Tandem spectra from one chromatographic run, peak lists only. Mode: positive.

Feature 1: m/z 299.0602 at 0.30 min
57.070 [812] 71.085 [521] 85.100 [628] 95.085 [455] 97.101 [596] 103.075 [999] 111.116 [480] 117.090 [720] 131.105 [579] 139.111 [597] 149.132 [473] 211.148 [580] 215.106 [705] 253.121 [594] 253.159 [683] 253.194 [994] 257.151 [485] 281.153 [828]

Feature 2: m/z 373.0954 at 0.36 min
91.057 [999] 93.037 [75] 93.054 [264] 114.074 [97] 187.097 [73] 268.980 [72] 270.975 [329] 285.008 [174] 286.010 [89] 287.007 [656] 288.986 [276] 299.062 [85] 301.058 [203] 303.022 [77] 304.022 [111] 305.017 [425] 306.997 [100] 357.066 [498]

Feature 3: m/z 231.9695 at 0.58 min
146.029 [418] 164.041 [101] 174.127 [114] 176.046 [112] 183.050 [154] 201.042 [145] 204.114 [375] 208.954 [999] 209.066 [171] 221.930 [774] 221.982 [109] 222.125 [336] 222.937 [434] 226.929 [317] 226.966 [164] 227.041 [210] 227.075 [452] 231.972 [177]

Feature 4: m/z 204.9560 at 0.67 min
90.976 [114] 122.059 [111] 160.039 [999] 177.102 [96] 187.122 [643] 188.119 [100] 199.988 [125]

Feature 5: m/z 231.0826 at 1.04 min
86.096 [11] 122.071 [14] 123.079 [22] 130.050 [6] 148.060 [13] 203.105 [6] 203.129 [12] 216.102 [6] 231.084 [999]

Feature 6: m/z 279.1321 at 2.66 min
147.091 [999] 163.086 [21] 247.107 [21] 261.088 [26] 261.123 [94] 261.159 [27] 262.107 [21] 279.136 [585]

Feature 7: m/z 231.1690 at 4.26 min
84.044 [102] 85.101 [62] 99.044 [176] 102.127 [714] 130.049 [329] 143.034 [207] 157.101 [32] 171.080 [35] 171.116 [26] 185.095 [61] 185.133 [30] 185.164 [343] 189.090 [33] 203.068 [35] 203.105 [69] 213.089 [48] 214.143 [999] 231.172 [516]

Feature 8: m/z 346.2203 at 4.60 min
60.044 [48] 102.054 [728] 120.065 [731] 133.100 [54] 145.101 [45] 147.117 [62] 199.147 [44] 207.136 [65] 219.137 [51] 219.173 [41] 229.159 [43] 245.152 [92] 263.163 [127] 284.220 [146] 292.189 [62] 310.200 [118] 328.125 [50] 328.211 [999]

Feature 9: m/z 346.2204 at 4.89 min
60.044 [10] 102.054 [154] 120.065 [146] 147.116 [16] 159.116 [10] 189.127 [11] 207.137 [10] 219.137 [12] 245.153 [16] 263.163 [22] 266.212 [11] 284.221 [24] 292.189 [14] 310.201 [22] 311.112 [9] 328.121 [12] 328.211 [195] 346.224 [999]

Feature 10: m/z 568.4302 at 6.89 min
114.091 [26] 209.164 [76] 210.168 [74] 211.170 [29] 228.159 [23] 229.163 [31] 322.246 [66] 323.251 [114] 324.255 [89] 342.242 [38] 343.250 [39] 435.332 [21] 436.334 [73] 437.338 [171] 454.348 [35] 455.348 [60] 550.421 [622] 568.432 [999]

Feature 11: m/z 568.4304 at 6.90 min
114.091 [24] 209.164 [74] 210.168 [79] 228.159 [31] 229.162 [30] 322.246 [59] 323.250 [102] 324.254 [86] 342.242 [31] 343.247 [42] 435.333 [31] 436.334 [81] 437.337 [175] 454.347 [40] 455.348 [77] 548.413 [25] 550.421 [689] 568.431 [999]

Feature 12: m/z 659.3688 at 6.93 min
280.122 [6] 490.875 [5] 659.370 [999]

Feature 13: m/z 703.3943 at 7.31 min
63.039 [7] 65.990 [6] 90.992 [6] 124.996 [6] 150.196 [7] 170.206 [7] 172.109 [8] 206.923 [12] 271.289 [7] 442.427 [7] 442.772 [7] 468.084 [7] 571.789 [7] 659.306 [7] 683.816 [11] 703.396 [999]

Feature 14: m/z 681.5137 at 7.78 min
114.090 [55] 209.164 [214] 210.167 [140] 228.158 [93] 229.162 [64] 322.246 [162] 323.251 [240] 324.254 [142] 342.243 [94] 435.333 [54] 436.334 [154] 437.339 [163] 454.360 [57] 549.419 [108] 550.421 [317] 568.430 [125] 663.505 [772] 681.515 [999]

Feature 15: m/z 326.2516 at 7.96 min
152.070 [86] 163.111 [108] 168.908 [81] 174.191 [82] 223.076 [87] 227.194 [88] 245.116 [200] 248.128 [151] 263.105 [81] 263.127 [121] 276.123 [138] 291.121 [206] 294.134 [247] 298.069 [999] 298.149 [137] 308.157 [281] 308.190 [144] 309.133 [268]

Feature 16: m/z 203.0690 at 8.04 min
105.033 [342] 115.039 [61] 115.054 [123] 117.069 [69] 131.085 [384] 133.064 [402] 141.069 [77] 144.056 [51] 157.065 [41] 157.101 [42] 159.080 [999] 161.059 [940] 161.095 [42] 175.074 [191] 175.086 [51] 175.111 [58] 185.059 [36] 203.068 [557]

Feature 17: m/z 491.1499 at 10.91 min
227.052 [24] 277.068 [99] 375.068 [497] 375.138 [156] 393.152 [209] 491.155 [999]

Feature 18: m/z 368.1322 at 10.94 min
66.885 [60] 77.894 [53] 95.084 [56] 101.059 [999] 137.096 [56] 158.116 [188] 211.096 [224] 277.143 [66] 287.164 [63] 305.136 [99] 305.171 [122] 308.128 [83] 315.157 [98] 324.053 [65] 333.133 [91] 333.166 [253] 351.140 [83] 351.178 [170]

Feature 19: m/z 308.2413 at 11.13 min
78.995 [343] 90.022 [301] 91.007 [305] 207.254 [306] 214.975 [315] 276.126 [301] 290.177 [999]

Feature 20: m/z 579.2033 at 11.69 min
149.023 [134] 193.049 [161] 219.065 [22] 227.052 [252] 255.085 [34] 277.068 [24] 281.101 [999] 325.125 [121] 341.064 [49] 359.075 [47] 375.140 [83] 385.091 [266] 429.117 [513] 463.120 [117] 464.127 [22] 473.143 [576] 517.170 [104] 579.205 [793]

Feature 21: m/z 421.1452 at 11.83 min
139.073 [36] 149.023 [150] 157.049 [24] 193.049 [68] 207.065 [161] 255.156 [27] 305.063 [999] 305.099 [912]

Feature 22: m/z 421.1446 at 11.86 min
139.073 [12] 149.023 [21] 189.055 [7] 207.065 [24] 255.156 [6] 305.063 [293] 305.099 [187] 421.141 [999]

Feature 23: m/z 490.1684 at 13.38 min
103.974 [25] 149.023 [58] 207.065 [37] 235.097 [40] 236.102 [23] 255.084 [25] 257.080 [63] 258.081 [83] 291.159 [22] 341.066 [45] 385.089 [83] 392.177 [39] 429.115 [215] 443.825 [21] 468.911 [22] 472.232 [37] 473.142 [349] 490.174 [999]

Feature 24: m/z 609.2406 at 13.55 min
149.023 [287] 150.027 [218] 193.049 [485] 194.053 [169] 227.052 [255] 228.054 [152] 281.100 [246] 282.103 [204] 296.120 [199] 297.122 [177] 387.096 [301] 429.116 [162] 430.118 [235] 431.122 [441] 474.147 [212] 475.148 [535] 493.175 [160] 609.234 [999]

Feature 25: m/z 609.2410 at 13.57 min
149.023 [478] 150.027 [155] 189.054 [164] 193.049 [491] 194.053 [192] 227.052 [301] 228.055 [190] 255.086 [182] 281.102 [293] 295.117 [519] 296.120 [491] 297.123 [380] 386.094 [192] 387.096 [254] 430.121 [181] 431.123 [431] 475.147 [393] 609.247 [999]

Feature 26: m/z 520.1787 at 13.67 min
149.023 [105] 152.107 [36] 193.049 [134] 207.065 [37] 208.068 [23] 255.084 [38] 293.101 [87] 296.121 [35] 305.098 [160] 306.103 [93] 341.065 [45] 385.091 [129] 403.103 [81] 403.172 [217] 404.102 [35] 404.175 [251] 421.182 [21] 520.185 [999]

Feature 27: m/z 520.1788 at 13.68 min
149.023 [675] 193.049 [801] 207.064 [130] 208.069 [64] 247.097 [60] 249.077 [44] 255.086 [46] 256.091 [45] 293.101 [841] 295.115 [99] 296.121 [128] 306.104 [71] 314.181 [65] 341.065 [367] 385.091 [999] 403.102 [291] 404.175 [170] 520.185 [824]

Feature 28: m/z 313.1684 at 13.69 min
312.160 [108] 313.169 [999]

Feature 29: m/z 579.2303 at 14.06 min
165.088 [11] 193.048 [22] 211.130 [10] 227.052 [130] 228.055 [61] 229.056 [54] 255.084 [18] 351.178 [18] 352.183 [19] 353.185 [31] 386.784 [10] 461.141 [21] 462.145 [53] 463.146 [133] 493.123 [17] 507.184 [18] 507.338 [36] 579.231 [999]

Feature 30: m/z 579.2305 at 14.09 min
149.022 [47] 193.048 [39] 217.085 [24] 227.052 [136] 228.056 [106] 228.880 [16] 229.056 [70] 284.820 [16] 327.132 [20] 353.185 [32] 391.171 [22] 448.184 [21] 461.136 [19] 462.144 [30] 463.148 [77] 507.338 [51] 528.951 [18] 579.232 [999]

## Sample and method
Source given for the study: environmental samples
Acquired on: LTQ Orbitrap Elite
Preparation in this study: 1 L bulk water filtered (0.2 um), dissolved organic matter extracted by solid phase extraction on PPL (200 mg); LTQ Orbitrap Elite LC-MS.
Extract: solid phase extraction, PPL 200 mg
Material: bulk seawater dissolved organic matter
Title: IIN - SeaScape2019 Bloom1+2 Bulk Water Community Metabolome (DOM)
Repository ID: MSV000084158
